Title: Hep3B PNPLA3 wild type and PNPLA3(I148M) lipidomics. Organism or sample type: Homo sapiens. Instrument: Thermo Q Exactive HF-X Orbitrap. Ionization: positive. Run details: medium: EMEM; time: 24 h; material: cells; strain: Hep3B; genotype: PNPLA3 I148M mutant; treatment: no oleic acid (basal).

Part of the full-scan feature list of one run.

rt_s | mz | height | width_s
918 | 890.663 | 9.8e5 | 19
918 | 714.603 | 8.4e5 | 8
918 | 275.277 | 5.7e5 | 56
918 | 1206.792 | 5.1e5 | 12
918 | 668.617 | 1.1e6 | 60
918 | 846.598 | 7.4e5 | 7
918 | 719.559 | 5.2e5 | 6
919 | 826.680 | 1.6e6 | 8
919 | 808.666 | 6.1e5 | 6
920 | 825.687 | 1.1e6 | 24
920 | 988.729 | 5.1e5 | 6
921 | 688.587 | 2.2e6 | 6
921 | 709.517 | 8.4e5 | 6
922 | 693.543 | 1.9e6 | 6
923 | 822.600 | 1.6e6 | 7
925 | 749.606 | 7.4e5 | 7
925 | 744.648 | 7.1e5 | 7
925 | 798.637 | 5.3e5 | 72
928 | 866.663 | 3.1e6 | 28
928 | 802.573 | 7.8e5 | 8
928 | 946.718 | 6.7e5 | 7
929 | 1134.787 | 3.0e6 | 7
929 | 602.587 | 1.9e6 | 8
929 | 664.587 | 1.2e6 | 9
929 | 670.546 | 7.8e5 | 9
929 | 1151.813 | 7.7e5 | 7
929 | 1156.770 | 6.5e5 | 7
930 | 642.579 | 2.4e6 | 8
930 | 620.597 | 2.2e6 | 8
930 | 1325.867 | 1.0e6 | 9
930 | 664.636 | 7.8e5 | 7
930 | 369.351 | 5.5e5 | 17
931 | 1342.894 | 6.6e5 | 8
931 | 868.670 | 6.0e5 | 23
932 | 634.612 | 6.8e5 | 6
933 | 707.606 | 1.9e6 | 197
933 | 772.621 | 1.6e6 | 29
933 | 600.570 | 1.5e6 | 7
933 | 622.625 | 9.6e5 | 7
933 | 870.623 | 9.0e5 | 21
933 | 832.608 | 7.3e5 | 28
933 | 605.511 | 5.7e5 | 9
933 | 1006.860 | 7.8e5 | 79
934 | 643.527 | 4.4e6 | 6
934 | 594.582 | 4.1e6 | 6
934 | 576.571 | 4.0e6 | 6
934 | 616.564 | 3.5e6 | 8
934 | 659.500 | 1.4e6 | 5
935 | 638.572 | 3.0e6 | 6
935 | 933.270 | 2.0e6 | 7
935 | 1028.916 | 1.1e6 | 35
935 | 638.619 | 8.2e5 | 8
935 | 341.305 | 8.0e5 | 6
935 | 603.535 | 5.5e5 | 6
935 | 337.273 | 5.0e5 | 6
936 | 217.105 | 5.7e5 | 48
937 | 724.605 | 2.2e6 | 215
937 | 1148.801 | 6.7e5 | 9
937 | 760.694 | 5.0e5 | 30
938 | 1027.912 | 1.3e6 | 73
939 | 647.458 | 1.3e6 | 11
940 | 669.629 | 5.9e6 | 11
940 | 713.666 | 2.3e6 | 10
940 | 822.636 | 2.1e6 | 18
940 | 874.630 | 8.6e5 | 7
940 | 771.637 | 7.7e5 | 7
940 | 1110.786 | 6.5e5 | 6
940 | 972.733 | 5.8e5 | 6
940 | 742.682 | 5.4e5 | 10
941 | 690.650 | 4.7e6 | 5
941 | 686.656 | 4.7e6 | 11
941 | 684.569 | 1.7e6 | 5
941 | 1314.200 | 9.2e5 | 4
941 | 730.689 | 5.4e5 | 13
941 | 386.341 | 5.3e5 | 11
942 | 848.653 | 3.9e6 | 19
942 | 608.598 | 1.0e6 | 6
942 | 729.690 | 6.8e5 | 9
942 | 692.615 | 5.3e5 | 11
943 | 832.662 | 4.1e6 | 6
943 | 792.670 | 2.9e6 | 6
943 | 652.623 | 5.0e5 | 12
944 | 594.581 | 2.5e6 | 5
944 | 649.660 | 2.0e6 | 11
944 | 577.574 | 1.1e6 | 5
944 | 617.567 | 9.0e5 | 5
944 | 688.663 | 5.7e5 | 11
945 | 798.599 | 1.1e6 | 6
945 | 813.800 | 7.9e5 | 12
945 | 904.658 | 7.0e5 | 12
945 | 578.586 | 6.8e5 | 5
945 | 814.619 | 8.0e5 | 14
945 | 821.650 | 6.2e5 | 22
946 | 748.621 | 3.6e6 | 17
946 | 806.943 | 1.4e6 | 8
946 | 820.506 | 1.4e6 | 12
946 | 821.524 | 7.3e5 | 8
946 | 807.935 | 7.2e5 | 7
946 | 971.641 | 6.9e5 | 12
946 | 857.720 | 5.9e5 | 10
